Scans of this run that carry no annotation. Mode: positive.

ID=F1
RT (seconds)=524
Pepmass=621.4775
mass & Relative intensity \\
619.9500 & 19 \\
619.4526 & 100 \\
618.4798 & 16 \\
618.4271 & 20 \\
617.9335 & 28 \\
590.8768 & 17 \\
585.4110 & 19 \\
553.4233 & 17 \\
550.4053 & 20 \\
513.2285 & 17 \\
493.5667 & 18 \\
467.3334 & 20 \\
433.3459 & 20 \\
411.3665 & 19 \\
407.2785 & 17 \\
375.1891 & 19 \\
313.1768 & 17 \\
311.3089 & 21 \\
253.1901 & 19 \\
211.0981 & 37 \\
209.0855 & 20 \\
164.9168 & 28 \\

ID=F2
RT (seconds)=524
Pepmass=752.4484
mass & Relative intensity \\
750.6046 & 10 \\
750.5522 & 9 \\
749.5583 & 12 \\
713.4080 & 12 \\
712.3806 & 32 \\
711.3825 & 81 \\
710.3816 & 65 \\
709.3782 & 100 \\
698.4997 & 11 \\
695.3458 & 25 \\
694.3628 & 23 \\
693.3516 & 38 \\
643.4284 & 17 \\
489.2169 & 9 \\
487.1828 & 11 \\
449.1356 & 12 \\
387.2460 & 8 \\
333.0663 & 11 \\
253.0843 & 13 \\
233.0788 & 10 \\
164.9188 & 15 \\
147.1139 & 11 \\

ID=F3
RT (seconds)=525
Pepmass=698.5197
mass & Relative intensity \\
696.4807 & 34 \\
695.9578 & 33 \\
695.5349 & 33 \\
695.4757 & 43 \\
694.9821 & 41 \\
669.4651 & 49 \\
430.9118 & 36 \\
417.2179 & 35 \\
401.2250 & 42 \\
362.9317 & 48 \\
226.9500 & 100 \\

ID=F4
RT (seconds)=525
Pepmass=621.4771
mass & Relative intensity \\
619.4517 & 99 \\
618.5281 & 26 \\
618.4442 & 36 \\
618.4062 & 27 \\
617.9595 & 39 \\
579.8732 & 26 \\
576.3685 & 27 \\
551.8850 & 30 \\
548.4194 & 26 \\
433.3476 & 100 \\
343.2072 & 26 \\
335.1976 & 26 \\
321.2447 & 28 \\
321.1662 & 26 \\
297.2732 & 26 \\
276.8190 & 26 \\
270.2479 & 26 \\
267.1577 & 26 \\
211.0962 & 92 \\
195.1024 & 42 \\
164.9204 & 51 \\
142.9380 & 28 \\

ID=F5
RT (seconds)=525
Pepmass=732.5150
mass & Relative intensity \\
732.5187 & 14 \\
730.5305 & 14 \\
730.0370 & 6 \\
729.5103 & 8 \\
728.5048 & 7 \\
700.9814 & 5 \\
700.4909 & 8 \\
699.9936 & 19 \\
699.4879 & 27 \\
699.3501 & 6 \\
698.9860 & 63 \\
698.7059 & 5 \\
698.4848 & 100 \\
697.9881 & 8 \\
697.4877 & 6 \\
391.2343 & 5 \\
351.8927 & 5 \\
265.9626 & 11 \\
251.1375 & 5 \\
226.9511 & 8 \\
164.9493 & 6 \\
78.9372 & 5 \\

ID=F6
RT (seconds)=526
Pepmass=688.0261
mass & Relative intensity \\
686.5159 & 36 \\
686.4426 & 50 \\
686.1363 & 26 \\
685.6270 & 9 \\
685.5110 & 45 \\
685.4379 & 100 \\
684.4892 & 19 \\
671.9342 & 9 \\
620.5181 & 15 \\
427.2987 & 16 \\
401.2327 & 11 \\
371.2633 & 8 \\
277.9650 & 9 \\
243.1919 & 11 \\
231.2038 & 18 \\
226.9499 & 12 \\
214.1559 & 8 \\
192.1389 & 9 \\
185.1320 & 17 \\
173.1581 & 27 \\
164.9228 & 8 \\
158.9619 & 11 \\

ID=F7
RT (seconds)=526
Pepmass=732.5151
mass & Relative intensity \\
730.9900 & 3 \\
730.8536 & 3 \\
730.5280 & 10 \\
729.9641 & 3 \\
729.5226 & 15 \\
729.0040 & 3 \\
700.4938 & 8 \\
699.9899 & 14 \\
699.4894 & 37 \\
698.9856 & 64 \\
698.4852 & 100 \\
698.3804 & 4 \\
697.5609 & 4 \\
611.8889 & 3 \\
561.3807 & 4 \\
419.2367 & 3 \\
362.9201 & 4 \\
265.9730 & 3 \\
226.9512 & 6 \\
157.1867 & 3 \\

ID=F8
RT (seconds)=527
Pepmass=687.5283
mass & Relative intensity \\
687.5208 & 61 \\
685.4973 & 63 \\
685.4378 & 100 \\
684.9761 & 22 \\
684.5350 & 23 \\
684.4824 & 32 \\
683.9622 & 48 \\
683.4998 & 23 \\
683.4504 & 24 \\
445.3171 & 23 \\
429.2796 & 24 \\
402.2247 & 20 \\
401.2280 & 19 \\
369.2573 & 18 \\
271.9222 & 31 \\
265.9677 & 18 \\
242.9207 & 19 \\
231.1967 & 24 \\
214.1547 & 45 \\
185.1331 & 29 \\
173.1541 & 61 \\
164.9191 & 23 \\

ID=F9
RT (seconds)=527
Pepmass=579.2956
mass & Relative intensity \\
577.4537 & 23 \\
576.4304 & 14 \\
576.0245 & 9 \\
575.4854 & 10 \\
369.3568 & 8 \\
336.2317 & 8 \\
327.2394 & 8 \\
319.1841 & 9 \\
313.2731 & 9 \\
298.3403 & 9 \\
297.1462 & 9 \\
277.2094 & 8 \\
251.1279 & 9 \\
236.9757 & 10 \\
233.0887 & 10 \\
168.9834 & 9 \\
166.9159 & 9 \\
164.9214 & 100 \\
164.8063 & 8 \\
147.1201 & 10 \\
142.9405 & 24 \\
101.9315 & 10 \\

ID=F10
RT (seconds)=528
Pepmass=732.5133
mass & Relative intensity \\
730.5421 & 3 \\
730.4810 & 3 \\
729.5389 & 6 \\
699.9861 & 11 \\
699.4902 & 38 \\
698.9892 & 91 \\
698.4880 & 100 \\

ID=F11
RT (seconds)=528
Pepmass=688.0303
mass & Relative intensity \\
686.4547 & 93 \\
686.1317 & 21 \\
685.5009 & 49 \\
685.4360 & 100 \\
684.9763 & 18 \\
684.4668 & 33 \\
601.4225 & 22 \\
429.2809 & 22 \\
401.2315 & 35 \\
377.2286 & 22 \\
371.2310 & 29 \\
347.2783 & 15 \\
313.1964 & 18 \\
271.9188 & 33 \\
265.9643 & 16 \\
243.1787 & 23 \\
231.1970 & 27 \\
226.9482 & 20 \\
214.1538 & 32 \\
185.1361 & 42 \\
173.1535 & 79 \\
164.9217 & 38 \\

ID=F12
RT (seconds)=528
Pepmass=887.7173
mass & Relative intensity \\
885.6484 & 100 \\
883.6848 & 28 \\
883.6454 & 40 \\
864.6033 & 27 \\
852.7914 & 29 \\
844.5940 & 32 \\
631.4151 & 41 \\
628.7689 & 28 \\
608.3975 & 39 \\
601.4523 & 27 \\
541.4312 & 27 \\
477.2475 & 28 \\
408.1903 & 26 \\
392.2384 & 27 \\
355.8846 & 26 \\
339.1850 & 27 \\
273.1261 & 26 \\
232.9051 & 37 \\
226.9509 & 35 \\
164.9207 & 40 \\
158.9649 & 26 \\
132.9868 & 30 \\

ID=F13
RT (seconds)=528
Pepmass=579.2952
mass & Relative intensity \\
577.5347 & 9 \\
577.4949 & 15 \\
577.4337 & 15 \\
576.4160 & 9 \\
575.4404 & 9 \\
450.1740 & 9 \\
429.3455 & 12 \\
310.1404 & 9 \\
307.1151 & 9 \\
296.1706 & 9 \\
282.2787 & 10 \\
265.9742 & 12 \\
208.9562 & 10 \\
166.9206 & 28 \\
164.9206 & 100 \\
142.9375 & 18 \\
133.8758 & 11 \\
133.1038 & 9 \\
121.1016 & 13 \\
109.1032 & 10 \\
101.0600 & 9 \\
78.8719 & 12 \\

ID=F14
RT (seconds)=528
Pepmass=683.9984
mass & Relative intensity \\
681.9797 & 33 \\
681.5250 & 21 \\
681.4750 & 43 \\
680.4904 & 31 \\
628.4448 & 20 \\
623.4695 & 25 \\
619.4906 & 18 \\
617.4575 & 19 \\
488.3269 & 24 \\
429.2867 & 32 \\
403.2424 & 21 \\
401.2303 & 82 \\
355.9784 & 20 \\
347.2864 & 23 \\
255.1560 & 20 \\
231.1951 & 24 \\
226.9529 & 26 \\
217.1235 & 19 \\
214.1535 & 44 \\
204.9153 & 23 \\
185.1349 & 19 \\
173.1530 & 100 \\

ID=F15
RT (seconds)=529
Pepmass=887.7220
mass & Relative intensity \\
885.6915 & 97 \\
885.6172 & 75 \\
884.6735 & 78 \\
883.5933 & 47 \\
767.0046 & 47 \\
632.5247 & 47 \\
631.4036 & 50 \\
629.9567 & 59 \\
629.4502 & 44 \\
629.3886 & 44 \\
601.4114 & 44 \\
566.4159 & 48 \\
531.3262 & 47 \\
449.3210 & 53 \\
379.9424 & 48 \\
373.2355 & 58 \\
264.1634 & 47 \\
200.9540 & 47 \\
177.1268 & 45 \\
164.9218 & 100 \\
134.9987 & 77 \\
129.9915 & 54 \\

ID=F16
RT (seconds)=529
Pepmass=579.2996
mass & Relative intensity \\
577.4725 & 18 \\
577.4332 & 22 \\
576.3901 & 11 \\
551.3116 & 11 \\
512.2926 & 14 \\
511.2701 & 12 \\
390.3662 & 13 \\
370.3521 & 11 \\
369.3424 & 14 \\
311.2939 & 12 \\
299.1729 & 11 \\
298.9287 & 12 \\
296.2495 & 11 \\
282.3056 & 12 \\
265.1306 & 12 \\
243.9607 & 12 \\
164.9559 & 11 \\
164.9209 & 100 \\
142.9355 & 12 \\
129.9838 & 14 \\
126.0979 & 12 \\
121.0491 & 11 \\

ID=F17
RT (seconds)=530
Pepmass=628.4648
mass & Relative intensity \\
626.4875 & 64 \\
626.1293 & 50 \\
625.4321 & 51 \\
625.3064 & 40 \\
624.7567 & 42 \\
596.4205 & 44 \\
563.4584 & 60 \\
360.2423 & 40 \\
351.2110 & 55 \\
347.2218 & 100 \\
346.2100 & 55 \\
345.2032 & 68 \\
343.2244 & 73 \\
334.2009 & 53 \\
325.2173 & 41 \\
321.2061 & 42 \\
317.1711 & 50 \\
316.1086 & 42 \\
284.1765 & 39 \\
226.9652 & 74 \\
226.9558 & 41 \\
119.0880 & 40 \\

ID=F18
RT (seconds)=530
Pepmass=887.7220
mass & Relative intensity \\
885.7437 & 17 \\
885.6476 & 100 \\
884.6859 & 32 \\
884.6586 & 32 \\
883.6833 & 36 \\
883.6296 & 20 \\
862.5925 & 17 \\
786.5345 & 19 \\
731.4406 & 17 \\
698.9779 & 21 \\
688.5672 & 16 \\
675.4290 & 19 \\
650.9917 & 16 \\
515.8900 & 25 \\
477.2212 & 29 \\
439.2205 & 17 \\
430.9175 & 20 \\
317.1875 & 17 \\
301.8893 & 16 \\
265.9614 & 43 \\
232.9099 & 17 \\
226.9516 & 31 \\

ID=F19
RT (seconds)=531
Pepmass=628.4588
mass & Relative intensity \\
626.4783 & 58 \\
625.4502 & 82 \\
624.9224 & 86 \\
624.6417 & 52 \\
609.7419 & 59 \\
609.3982 & 66 \\
572.8795 & 53 \\
489.3611 & 57 \\
447.3176 & 49 \\
373.2696 & 50 \\
353.2820 & 49 \\
348.2318 & 54 \\
347.2113 & 73 \\
346.2383 & 61 \\
345.2032 & 58 \\
343.2292 & 59 \\
341.1838 & 55 \\
326.2649 & 64 \\
291.8944 & 54 \\
226.9474 & 82 \\
158.9671 & 100 \\
109.0299 & 57 \\

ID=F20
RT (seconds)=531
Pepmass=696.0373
mass & Relative intensity \\
694.5280 & 69 \\
693.5126 & 100 \\
226.9558 & 79 \\

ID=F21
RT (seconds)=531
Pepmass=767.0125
mass & Relative intensity \\
764.5551 & 26 \\
764.5199 & 22 \\
764.0176 & 17 \\
763.5710 & 37 \\
763.5117 & 22 \\
730.4728 & 17 \\
699.4851 & 57 \\
698.9827 & 70 \\
698.6441 & 22 \\
698.4861 & 100 \\
695.5201 & 32 \\
665.5580 & 17 \\
633.1593 & 19 \\
630.4828 & 19 \\
566.8909 & 18 \\
498.8949 & 24 \\
430.9160 & 28 \\
365.1336 & 22 \\
362.9283 & 29 \\
294.9347 & 23 \\
226.9846 & 17 \\
226.9502 & 60 \\

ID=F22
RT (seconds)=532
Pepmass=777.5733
mass & Relative intensity \\
776.0336 & 67 \\
775.5585 & 94 \\
775.5237 & 56 \\
774.5529 & 63 \\
773.5959 & 33 \\
773.5472 & 35 \\
761.5230 & 48 \\
740.6003 & 35 \\
709.5895 & 37 \\
699.4833 & 41 \\
698.9895 & 60 \\
698.4748 & 100 \\
645.5024 & 43 \\
487.2073 & 29 \\
391.9660 & 27 \\
362.9348 & 40 \\
333.9602 & 30 \\
304.9767 & 32 \\
265.9579 & 40 \\
226.9519 & 80 \\
129.9858 & 29 \\
72.9491 & 32 \\

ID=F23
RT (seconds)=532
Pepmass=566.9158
mass & Relative intensity \\
565.1058 & 16 \\
564.7072 & 9 \\
564.4938 & 10 \\
564.4300 & 22 \\
563.4281 & 39 \\
531.2275 & 9 \\
527.3936 & 11 \\
363.9180 & 10 \\
362.9296 & 29 \\
337.1256 & 9 \\
328.2322 & 9 \\
327.2277 & 10 \\
320.9558 & 12 \\
298.2407 & 9 \\
294.9769 & 10 \\
294.9483 & 10 \\
226.9506 & 100 \\
175.1523 & 10 \\
168.0360 & 9 \\
159.9638 & 9 \\
158.9620 & 40 \\
129.9790 & 9 \\

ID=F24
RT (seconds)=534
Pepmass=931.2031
mass & Relative intensity \\
929.6591 & 100 \\
929.5336 & 21 \\
928.6928 & 57 \\
928.6006 & 25 \\
927.7094 & 37 \\
927.6667 & 39 \\
927.6556 & 38 \\
927.3240 & 20 \\
874.1176 & 21 \\
801.5695 & 20 \\
796.6039 & 20 \\
794.5846 & 24 \\
713.5121 & 20 \\
644.4972 & 36 \\
587.4344 & 30 \\
503.2886 & 21 \\
473.3533 & 20 \\
333.9676 & 25 \\
265.9679 & 23 \\
226.9505 & 60 \\
158.9675 & 23 \\
129.9880 & 20 \\

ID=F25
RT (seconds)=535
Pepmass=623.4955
mass & Relative intensity \\
621.4866 & 15 \\
620.9238 & 8 \\
620.5007 & 14 \\
554.3776 & 10 \\
525.4135 & 9 \\
396.3705 & 15 \\
395.3651 & 27 \\
340.3794 & 10 \\
315.0586 & 10 \\
277.0307 & 10 \\
255.2477 & 9 \\
226.9486 & 9 \\
221.1265 & 9 \\
211.0927 & 100 \\
179.1781 & 9 \\
157.0970 & 10 \\
145.1033 & 8 \\
138.1380 & 9 \\
133.1066 & 11 \\
117.0738 & 9 \\
91.0572 & 9 \\
90.0467 & 8 \\

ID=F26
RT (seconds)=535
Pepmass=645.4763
mass & Relative intensity \\
643.5297 & 35 \\
643.4681 & 44 \\
643.4522 & 29 \\
615.4703 & 27 \\
535.3253 & 27 \\
467.2384 & 27 \\
413.2918 & 25 \\
366.1268 & 22 \\
364.2723 & 26 \\
363.2066 & 36 \\
333.1619 & 31 \\
331.1823 & 26 \\
233.0761 & 100 \\
229.1195 & 25 \\
209.1370 & 22 \\
206.9513 & 26 \\
197.9737 & 21 \\
166.1749 & 24 \\
164.9197 & 66 \\
151.1500 & 22 \\
145.1021 & 22 \\
109.0983 & 22 \\

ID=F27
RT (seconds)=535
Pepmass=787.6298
mass & Relative intensity \\
785.5630 & 100 \\
784.2263 & 75 \\
783.5753 & 57 \\
756.5088 & 52 \\
717.5765 & 58 \\
699.9901 & 58 \\
699.4868 & 84 \\
698.9766 & 74 \\
670.4960 & 55 \\
504.3071 & 69 \\
503.2868 & 69 \\
501.2863 & 59 \\
435.2630 & 99 \\
431.9048 & 56 \\
387.2558 & 53 \\
377.2408 & 51 \\
226.9515 & 86 \\
189.0557 & 53 \\
169.0816 & 55 \\
158.9663 & 62 \\
112.0509 & 57 \\
89.8788 & 52 \\

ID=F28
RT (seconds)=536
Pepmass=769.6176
mass & Relative intensity \\
767.7128 & 25 \\
767.5721 & 31 \\
766.5687 & 25 \\
765.5208 & 16 \\
747.4838 & 18 \\
744.5182 & 16 \\
744.1927 & 18 \\
706.4863 & 18 \\
698.9828 & 35 \\
698.5018 & 39 \\
686.4466 & 17 \\
685.7467 & 21 \\
561.3995 & 17 \\
515.3746 & 20 \\
515.3282 & 21 \\
469.9417 & 16 \\
369.2689 & 17 \\
362.9204 & 23 \\
237.1043 & 16 \\
226.9504 & 100 \\
158.9664 & 68 \\
129.9835 & 48 \\

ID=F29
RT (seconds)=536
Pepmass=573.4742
mass & Relative intensity \\
571.0623 & 15 \\
570.7332 & 17 \\
570.3807 & 15 \\
570.0504 & 39 \\
509.5050 & 17 \\
413.3650 & 18 \\
412.3636 & 21 \\
411.3626 & 74 \\
343.2216 & 14 \\
330.2026 & 15 \\
326.0745 & 15 \\
319.7638 & 15 \\
304.9545 & 15 \\
282.2952 & 18 \\
262.1909 & 16 \\
262.1517 & 30 \\
261.1461 & 100 \\
236.9887 & 19 \\
223.1391 & 14 \\
197.9753 & 15 \\
159.1125 & 16 \\
69.0024 & 14 \\

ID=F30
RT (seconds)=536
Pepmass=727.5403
mass & Relative intensity \\
726.0023 & 16 \\
725.5616 & 21 \\
725.4958 & 26 \\
725.3639 & 11 \\
725.1577 & 11 \\
724.8426 & 14 \\
723.5607 & 13 \\
709.7414 & 10 \\
708.5807 & 13 \\
699.4891 & 12 \\
698.9872 & 25 \\
698.4880 & 100 \\
686.4344 & 11 \\
685.4297 & 31 \\
645.4451 & 14 \\
546.5368 & 21 \\
528.5148 & 9 \\
417.2270 & 10 \\
373.2234 & 10 \\
263.2452 & 12 \\
262.2516 & 25 \\
226.9554 & 20 \\

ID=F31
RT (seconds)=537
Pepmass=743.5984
mass & Relative intensity \\
741.5694 & 44 \\
741.4981 & 55 \\
741.4540 & 40 \\
741.0085 & 45 \\
740.6064 & 49 \\
740.5403 & 38 \\
739.5948 & 36 \\
722.7269 & 36 \\
721.4498 & 35 \\
568.5026 & 45 \\
543.3925 & 35 \\
515.3841 & 40 \\
487.2868 & 38 \\
333.2087 & 44 \\
265.9619 & 50 \\
247.0887 & 41 \\
226.9502 & 100 \\
212.9417 & 40 \\
197.9782 & 46 \\
158.9595 & 55 \\
147.1189 & 38 \\
129.9895 & 81 \\

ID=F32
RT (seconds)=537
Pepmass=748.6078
mass & Relative intensity \\
746.5803 & 36 \\
746.5343 & 31 \\
745.5651 & 99 \\
745.5129 & 48 \\
745.4957 & 38 \\
744.8810 & 25 \\
744.5648 & 56 \\
725.1614 & 36 \\
712.9714 & 26 \\
712.4902 & 24 \\
709.3698 & 100 \\
706.5134 & 28 \\
699.4987 & 33 \\
660.5703 & 25 \\
631.4690 & 24 \\
602.4032 & 24 \\
561.3765 & 23 \\
443.2430 & 24 \\
410.2456 & 24 \\
315.2601 & 24 \\
205.1105 & 24 \\
161.1003 & 27 \\

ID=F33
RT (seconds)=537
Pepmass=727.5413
mass & Relative intensity \\
726.0033 & 58 \\
725.8270 & 25 \\
725.5014 & 100 \\
725.1694 & 98 \\
724.8274 & 44 \\
724.5872 & 50 \\
723.5986 & 25 \\
723.5339 & 25 \\
713.5237 & 27 \\
709.5787 & 35 \\
708.5637 & 64 \\
706.4864 & 25 \\
706.1570 & 27 \\
705.8231 & 29 \\
698.9843 & 63 \\
698.4807 & 92 \\
690.9669 & 24 \\
686.4327 & 40 \\
685.4444 & 56 \\
593.4513 & 76 \\
280.2696 & 26 \\
262.2527 & 46 \\

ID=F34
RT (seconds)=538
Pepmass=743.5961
mass & Relative intensity \\
741.5587 & 52 \\
741.5411 & 34 \\
741.5203 & 39 \\
740.5452 & 39 \\
740.5023 & 40 \\
705.4407 & 28 \\
698.9644 & 30 \\
657.4510 & 36 \\
655.4589 & 33 \\
486.2923 & 31 \\
486.2856 & 37 \\
485.2855 & 87 \\
445.2967 & 29 \\
419.2523 & 31 \\
389.2074 & 29 \\
361.2313 & 28 \\
269.1181 & 31 \\
265.9652 & 53 \\
226.9518 & 100 \\
201.0411 & 38 \\
197.9791 & 34 \\
158.9657 & 39 \\

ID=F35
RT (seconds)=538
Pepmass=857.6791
mass & Relative intensity \\
855.9992 & 50 \\
855.6981 & 58 \\
855.6478 & 64 \\
855.6236 & 86 \\
855.1971 & 61 \\
726.3506 & 50 \\
719.5174 & 67 \\
629.4860 & 58 \\
603.4023 & 61 \\
596.4001 & 53 \\
545.3453 & 50 \\
343.2157 & 72 \\
331.1971 & 50 \\
317.1555 & 53 \\
265.9629 & 100 \\
259.1866 & 49 \\
237.9749 & 54 \\
226.9066 & 50 \\
220.1785 & 55 \\
158.9640 & 79 \\
144.1241 & 53 \\
129.9972 & 49 \\

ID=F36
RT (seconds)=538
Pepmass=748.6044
mass & Relative intensity \\
746.5794 & 38 \\
746.5157 & 30 \\
745.5961 & 43 \\
745.5568 & 77 \\
745.1941 & 28 \\
744.8535 & 26 \\
744.5610 & 56 \\
744.5107 & 59 \\
725.1774 & 33 \\
712.4882 & 63 \\
711.3877 & 30 \\
710.3827 & 70 \\
709.3784 & 100 \\
487.2868 & 25 \\
353.2444 & 25 \\
308.2274 & 26 \\
207.1432 & 29 \\
193.0883 & 31 \\
176.9890 & 25 \\
173.0978 & 31 \\
142.8450 & 25 \\
129.9882 & 25 \\

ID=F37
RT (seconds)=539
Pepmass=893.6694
mass & Relative intensity \\
892.1594 & 28 \\
891.7515 & 38 \\
891.6512 & 70 \\
889.6562 & 100 \\
823.6039 & 31 \\
748.5673 & 28 \\
699.3857 & 29 \\
644.4531 & 30 \\
613.4059 & 43 \\
612.3819 & 28 \\
540.8879 & 28 \\
430.9145 & 29 \\
411.1244 & 42 \\
399.9399 & 29 \\
379.0279 & 28 \\
352.9084 & 54 \\
313.1700 & 30 \\
266.9663 & 29 \\
263.9499 & 27 \\
233.0800 & 29 \\
226.9523 & 49 \\
193.1244 & 27 \\

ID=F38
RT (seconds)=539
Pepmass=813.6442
mass & Relative intensity \\
811.6151 & 70 \\
810.6088 & 100 \\
749.5667 & 21 \\
728.0172 & 50 \\
581.4600 & 21 \\
531.3267 & 20 \\
523.4243 & 22 \\
517.1964 & 19 \\
309.1396 & 20 \\
307.1778 & 20 \\
265.9957 & 19 \\
265.9655 & 24 \\
262.9912 & 19 \\
260.9795 & 21 \\
253.1080 & 20 \\
232.9100 & 20 \\
226.9511 & 34 \\
203.0652 & 23 \\
142.9545 & 20 \\
135.0019 & 19 \\
129.9893 & 37 \\
68.1002 & 20 \\

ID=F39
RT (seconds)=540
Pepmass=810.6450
mass & Relative intensity \\
809.0392 & 22 \\
808.6064 & 37 \\
808.0419 & 31 \\
807.5610 & 25 \\
786.1333 & 21 \\
727.4946 & 32 \\
660.4379 & 25 \\
583.4998 & 21 \\
581.4216 & 27 \\
401.9447 & 30 \\
373.2006 & 21 \\
344.9704 & 22 \\
335.1137 & 21 \\
265.9634 & 100 \\
208.1090 & 23 \\
203.0708 & 25 \\
198.9686 & 22 \\
158.9671 & 58 \\
135.0066 & 23 \\
130.9923 & 21 \\
129.9872 & 67 \\
120.9790 & 23 \\

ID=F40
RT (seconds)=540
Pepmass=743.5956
mass & Relative intensity \\
741.5300 & 67 \\
741.0269 & 37 \\
740.5306 & 45 \\
722.4703 & 37 \\
712.5048 & 35 \\
699.4751 & 40 \\
691.9326 & 37 \\
603.3900 & 38 \\
589.4448 & 39 \\
568.8554 & 37 \\
501.2797 & 46 \\
486.2804 & 48 \\
485.2889 & 100 \\
435.1625 & 35 \\
432.2718 & 39 \\
426.1867 & 36 \\
352.9944 & 43 \\
265.9622 & 88 \\
226.9541 & 45 \\
161.0979 & 35 \\
129.9935 & 70 \\
107.0848 & 35 \\

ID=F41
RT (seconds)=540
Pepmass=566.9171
mass & Relative intensity \\
565.4107 & 14 \\
564.9154 & 16 \\
564.8879 & 15 \\
564.6187 & 10 \\
564.5762 & 11 \\
564.4266 & 34 \\
563.4302 & 11 \\
551.3862 & 10 \\
525.9207 & 10 \\
497.4361 & 11 \\
430.9269 & 18 \\
430.7684 & 10 \\
369.1856 & 10 \\
362.9287 & 16 \\
329.0729 & 10 \\
323.0369 & 10 \\
226.9526 & 100 \\
209.1173 & 11 \\
189.0425 & 10 \\
158.9642 & 53 \\
129.9793 & 10 \\
90.9768 & 20 \\

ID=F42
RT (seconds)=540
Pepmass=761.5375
mass & Relative intensity \\
759.5900 & 25 \\
759.5479 & 26 \\
758.9969 & 7 \\
758.5599 & 15 \\
757.5944 & 16 \\
747.6648 & 10 \\
738.5090 & 8 \\
729.3981 & 7 \\
729.0085 & 28 \\
728.5122 & 46 \\
728.0090 & 93 \\
727.5063 & 100 \\
692.4823 & 10 \\
641.4129 & 8 \\
623.4400 & 7 \\
558.8733 & 10 \\
555.3859 & 7 \\
503.2842 & 8 \\
265.9623 & 10 \\
253.2002 & 9 \\
206.1744 & 7 \\
198.2401 & 7 \\

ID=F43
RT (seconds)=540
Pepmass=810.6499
mass & Relative intensity \\
806.5815 & 72 \\
790.2092 & 37 \\
728.0090 & 55 \\
727.8337 & 39 \\
727.5077 & 77 \\
662.4584 & 41 \\
557.3091 & 37 \\
553.3304 & 38 \\
401.9272 & 52 \\
379.7795 & 48 \\
351.1401 & 39 \\
317.9248 & 38 \\
305.2501 & 37 \\
286.2081 & 38 \\
265.9688 & 100 \\
236.9517 & 43 \\
226.9528 & 65 \\
215.1502 & 41 \\
197.9774 & 71 \\
158.9679 & 94 \\
126.0934 & 36 \\
125.0549 & 42 \\

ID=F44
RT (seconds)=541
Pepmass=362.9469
mass & Relative intensity \\
361.2386 & 30 \\
360.1516 & 14 \\
341.2208 & 14 \\
339.9254 & 20 \\
316.6602 & 31 \\
316.2464 & 15 \\
307.1152 & 18 \\
295.1586 & 17 \\
294.9365 & 13 \\
275.0456 & 16 \\
272.7123 & 21 \\
268.3007 & 14 \\
243.0978 & 31 \\
230.0932 & 21 \\
226.9556 & 69 \\
169.9131 & 20 \\
159.0023 & 15 \\
158.9629 & 100 \\
158.9296 & 22 \\
149.0235 & 16 \\
131.1108 & 25 \\
94.9076 & 15 \\

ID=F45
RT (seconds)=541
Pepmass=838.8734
mass & Relative intensity \\
836.6052 & 23 \\
836.5422 & 18 \\
836.2122 & 20 \\
834.6086 & 21 \\
825.2819 & 19 \\
806.4527 & 16 \\
802.5496 & 16 \\
714.9542 & 17 \\
702.8639 & 22 \\
566.8859 & 39 \\
498.9070 & 16 \\
430.9125 & 72 \\
420.8994 & 16 \\
407.2108 & 18 \\
401.9284 & 19 \\
396.3966 & 19 \\
362.9267 & 47 \\
323.0119 & 17 \\
294.9443 & 34 \\
265.9582 & 37 \\
226.9516 & 100 \\
158.9604 & 29 \\

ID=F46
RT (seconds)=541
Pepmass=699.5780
mass & Relative intensity \\
697.5168 & 25 \\
696.0138 & 21 \\
691.8911 & 18 \\
689.3460 & 17 \\
683.4640 & 16 \\
670.9510 & 18 \\
501.3423 & 16 \\
443.2852 & 19 \\
417.2259 & 27 \\
401.2297 & 28 \\
375.2897 & 19 \\
319.1777 & 19 \\
311.3006 & 43 \\
294.9536 & 17 \\
230.9205 & 21 \\
227.9595 & 29 \\
226.9525 & 100 \\
217.0474 & 18 \\
178.8858 & 17 \\
158.9657 & 36 \\
129.9897 & 16 \\
99.0829 & 16 \\

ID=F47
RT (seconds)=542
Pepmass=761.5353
mass & Relative intensity \\
760.0251 & 3 \\
760.0118 & 3 \\
759.5585 & 12 \\
758.7073 & 3 \\
758.5817 & 5 \\
757.5709 & 5 \\
745.9408 & 3 \\
741.7430 & 4 \\
738.4861 & 4 \\
729.5148 & 14 \\
729.0135 & 9 \\
728.5102 & 48 \\
728.1387 & 4 \\
728.0062 & 78 \\
727.5072 & 100 \\
714.7350 & 3 \\
687.4926 & 3 \\
496.3271 & 3 \\
420.8821 & 5 \\
377.2525 & 3 \\
362.9320 & 3 \\

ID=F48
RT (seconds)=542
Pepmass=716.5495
mass & Relative intensity \\
714.6434 & 19 \\
714.5217 & 72 \\
714.1494 & 18 \\
713.9896 & 22 \\
713.6888 & 20 \\
713.5490 & 38 \\
713.5202 & 24 \\
713.4802 & 44 \\
712.9852 & 100 \\
712.4838 & 38 \\
646.4495 & 23 \\
642.2078 & 17 \\
601.4271 & 30 \\
447.8997 & 18 \\
430.9222 & 17 \\
429.2798 & 26 \\
331.2114 & 19 \\
265.9559 & 22 \\
243.9478 & 26 \\
214.1534 & 27 \\
206.8284 & 18 \\
178.1230 & 17 \\

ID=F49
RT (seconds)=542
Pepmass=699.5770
mass & Relative intensity \\
697.7135 & 23 \\
697.6557 & 24 \\
697.5795 & 32 \\
697.5126 & 39 \\
696.9854 & 29 \\
696.5390 & 25 \\
619.7008 & 28 \\
573.8933 & 23 \\
558.8890 & 29 \\
555.3240 & 22 \\
443.2863 & 28 \\
418.2237 & 27 \\
417.2248 & 46 \\
389.2229 & 23 \\
362.9263 & 31 \\
315.1894 & 22 \\
234.0127 & 23 \\
226.9538 & 37 \\
216.9211 & 29 \\
199.0918 & 22 \\
158.9632 & 100 \\
154.0932 & 25 \\

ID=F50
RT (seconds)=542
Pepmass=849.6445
mass & Relative intensity \\
847.6328 & 100 \\
846.6143 & 89 \\
845.6223 & 74 \\
831.2669 & 41 \\
807.9987 & 57 \\
780.0722 & 40 \\
764.5370 & 45 \\
758.8574 & 39 \\
749.7802 & 38 \\
705.5567 & 39 \\
683.9568 & 43 \\
535.3746 & 39 \\
471.3095 & 37 \\
432.2176 & 38 \\
363.2015 & 38 \\
342.4188 & 46 \\
308.9575 & 37 \\
307.1948 & 39 \\
234.1100 & 37 \\
226.9487 & 78 \\
158.9653 & 78 \\
129.9874 & 39 \\

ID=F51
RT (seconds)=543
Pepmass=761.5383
mass & Relative intensity \\
759.5766 & 5 \\
758.5813 & 6 \\
757.5511 & 3 \\
744.5015 & 3 \\
729.5164 & 5 \\
729.0124 & 15 \\
728.5103 & 33 \\
728.0078 & 67 \\
727.5056 & 100 \\
362.9248 & 4 \\
226.9500 & 5 \\
129.9886 & 5 \\

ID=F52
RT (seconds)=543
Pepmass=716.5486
mass & Relative intensity \\
715.0244 & 56 \\
714.5283 & 53 \\
714.5107 & 53 \\
713.9964 & 51 \\
713.5483 & 51 \\
713.4914 & 58 \\
712.9990 & 45 \\
712.9875 & 31 \\
712.4810 & 47 \\
680.9586 & 31 \\
545.3614 & 34 \\
485.3653 & 40 \\
347.2750 & 30 \\
272.1931 & 56 \\
265.9596 & 71 \\
243.1729 & 33 \\
233.1742 & 46 \\
231.1909 & 55 \\
226.9486 & 41 \\
214.1522 & 98 \\
185.1357 & 67 \\
173.1534 & 100 \\

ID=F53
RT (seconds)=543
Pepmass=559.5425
mass & Relative intensity \\
557.8944 & 73 \\
557.4201 & 80 \\
448.5079 & 57 \\
428.3767 & 48 \\
405.2177 & 60 \\
402.4165 & 47 \\
382.9946 & 65 \\
306.1498 & 42 \\
301.2047 & 65 \\
287.0153 & 42 \\
284.9941 & 63 \\
277.1662 & 63 \\
274.9723 & 70 \\
233.1463 & 87 \\
233.1090 & 55 \\
226.9572 & 63 \\
215.1380 & 62 \\
203.9129 & 77 \\
201.1057 & 42 \\
158.9722 & 87 \\
147.8094 & 100 \\
135.0030 & 52 \\

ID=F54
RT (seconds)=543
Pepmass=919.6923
mass & Relative intensity \\
917.6550 & 26 \\
916.6805 & 46 \\
916.6058 & 35 \\
915.6825 & 29 \\
789.9822 & 48 \\
677.9753 & 100 \\
565.9555 & 60 \\
563.9794 & 31 \\
433.9636 & 27 \\
431.9485 & 25 \\
430.9193 & 32 \\
387.2126 & 28 \\
352.8853 & 25 \\
321.9273 & 28 \\
299.9402 & 25 \\
267.1574 & 26 \\
265.9643 & 25 \\
261.1042 & 26 \\
255.0696 & 25 \\
226.9509 & 65 \\
175.9887 & 45 \\
130.1604 & 26 \\

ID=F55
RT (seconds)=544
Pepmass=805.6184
mass & Relative intensity \\
803.6832 & 32 \\
803.5978 & 54 \\
803.5476 & 48 \\
803.4643 & 29 \\
803.0920 & 25 \\
802.6030 & 33 \\
802.5432 & 25 \\
802.0405 & 28 \\
801.6030 & 49 \\
801.5890 & 37 \\
737.4843 & 23 \\
728.0109 & 26 \\
469.9288 & 32 \\
430.9093 & 30 \\
362.9360 & 41 \\
355.2501 & 23 \\
266.0146 & 25 \\
265.9602 & 58 \\
226.9510 & 100 \\
150.9544 & 26 \\
140.0846 & 26 \\
77.9155 & 23 \\

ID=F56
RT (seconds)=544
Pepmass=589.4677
mass & Relative intensity \\
587.5304 & 37 \\
587.4856 & 100 \\
587.4366 & 73 \\
587.4174 & 44 \\
586.4609 & 53 \\
580.8403 & 31 \\
570.4394 & 37 \\
567.0296 & 37 \\
558.4441 & 36 \\
525.2310 & 41 \\
503.3109 & 32 \\
416.0412 & 39 \\
379.1742 & 37 \\
350.2752 & 33 \\
334.2036 & 33 \\
333.1944 & 34 \\
317.1727 & 36 \\
279.1641 & 33 \\
265.9701 & 35 \\
249.1620 & 39 \\
181.9490 & 31 \\
168.0282 & 31 \\

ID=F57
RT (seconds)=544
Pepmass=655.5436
mass & Relative intensity \\
653.9488 & 74 \\
653.5316 & 58 \\
653.4512 & 100 \\
653.1239 & 59 \\
652.4418 & 61 \\
601.3876 & 48 \\
596.5596 & 49 \\
516.5533 & 49 \\
486.9350 & 59 \\
359.1852 & 49 \\
357.1830 & 49 \\
337.0963 & 85 \\
317.2719 & 55 \\
287.2108 & 52 \\
237.2206 & 60 \\
237.1103 & 47 \\
226.9590 & 88 \\
222.0736 & 54 \\
174.0880 & 55 \\
158.9666 & 47 \\
134.9984 & 58 \\
129.9857 & 52 \\

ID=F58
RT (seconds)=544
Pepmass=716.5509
mass & Relative intensity \\
715.0291 & 31 \\
714.9576 & 24 \\
714.5361 & 41 \\
713.5426 & 68 \\
713.5043 & 30 \\
712.9809 & 38 \\
712.4767 & 26 \\
487.3238 & 24 \\
445.3116 & 21 \\
430.2903 & 21 \\
430.2606 & 21 \\
371.2411 & 31 \\
255.1598 & 21 \\
243.1741 & 23 \\
231.1975 & 27 \\
227.9531 & 22 \\
226.9481 & 24 \\
175.1365 & 22 \\
173.1525 & 100 \\
158.9668 & 23 \\
117.0890 & 24 \\
115.1115 & 45 \\

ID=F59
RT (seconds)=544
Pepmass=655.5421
mass & Relative intensity \\
653.4898 & 82 \\
647.1962 & 75 \\
624.4272 & 67 \\
609.4172 & 59 \\
586.4194 & 78 \\
574.7319 & 63 \\
573.6550 & 70 \\
494.3309 & 58 \\
427.2953 & 100 \\
403.2428 & 66 \\
401.2687 & 61 \\
401.2323 & 67 \\
386.2391 & 65 \\
372.2403 & 70 \\
343.0335 & 59 \\
298.9761 & 67 \\
298.2785 & 68 \\
294.9405 & 71 \\
226.9469 & 72 \\
174.1012 & 62 \\
163.8478 & 66 \\
129.9823 & 65 \\

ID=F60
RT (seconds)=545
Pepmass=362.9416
mass & Relative intensity \\
361.3709 & 20 \\
361.2319 & 23 \\
360.2642 & 24 \\
360.2155 & 19 \\
347.2191 & 21 \\
321.1982 & 20 \\
320.0943 & 19 \\
295.0179 & 20 \\
274.1685 & 20 \\
271.0821 & 22 \\
263.1585 & 19 \\
253.1130 & 20 \\
243.1108 & 21 \\
226.9814 & 20 \\
226.9518 & 34 \\
196.9622 & 30 \\
181.1427 & 21 \\
158.9627 & 100 \\
158.9368 & 30 \\
150.0859 & 21 \\
129.9902 & 30 \\
124.8346 & 18 \\

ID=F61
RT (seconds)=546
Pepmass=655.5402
mass & Relative intensity \\
653.5283 & 68 \\
652.0729 & 46 \\
630.0908 & 46 \\
629.1028 & 100 \\
588.5060 & 51 \\
576.3737 & 44 \\
519.3511 & 45 \\
512.7962 & 42 \\
488.7367 & 46 \\
399.2600 & 46 \\
385.2365 & 70 \\
345.2621 & 46 \\
345.1966 & 52 \\
263.2266 & 53 \\
233.1072 & 48 \\
230.9294 & 44 \\
225.1100 & 83 \\
203.0630 & 43 \\
184.9714 & 46 \\
170.9956 & 49 \\
159.9615 & 45 \\
158.9598 & 42 \\

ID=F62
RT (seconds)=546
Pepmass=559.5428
mass & Relative intensity \\
557.4628 & 64 \\
514.5224 & 62 \\
505.3125 & 94 \\
503.3163 & 75 \\
501.3507 & 79 \\
422.3609 & 66 \\
360.7586 & 59 \\
349.1565 & 91 \\
320.1516 & 75 \\
317.2158 & 85 \\
289.1591 & 66 \\
284.1560 & 72 \\
270.2514 & 62 \\
263.1588 & 72 \\
261.1079 & 81 \\
217.0794 & 83 \\
184.9768 & 77 \\
158.9658 & 81 \\
149.0015 & 74 \\
143.0257 & 85 \\
111.0429 & 75 \\
63.9877 & 100 \\

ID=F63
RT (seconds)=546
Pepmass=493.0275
mass & Relative intensity \\
491.4020 & 87 \\
491.2854 & 73 \\
490.8007 & 71 \\
490.3867 & 84 \\
455.3105 & 85 \\
447.2377 & 56 \\
429.0487 & 100 \\
421.1031 & 64 \\
395.2411 & 65 \\
390.0240 & 82 \\
366.9116 & 78 \\
342.9565 & 58 \\
320.1125 & 93 \\
317.1662 & 65 \\
288.2029 & 67 \\
202.1141 & 84 \\
201.0666 & 58 \\
179.1012 & 71 \\
160.9691 & 73 \\
158.0982 & 73 \\
137.9279 & 87 \\
121.1146 & 71 \\

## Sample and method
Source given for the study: LapTop
Instrument: maXis
Study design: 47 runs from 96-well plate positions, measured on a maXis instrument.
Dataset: LapTop v2
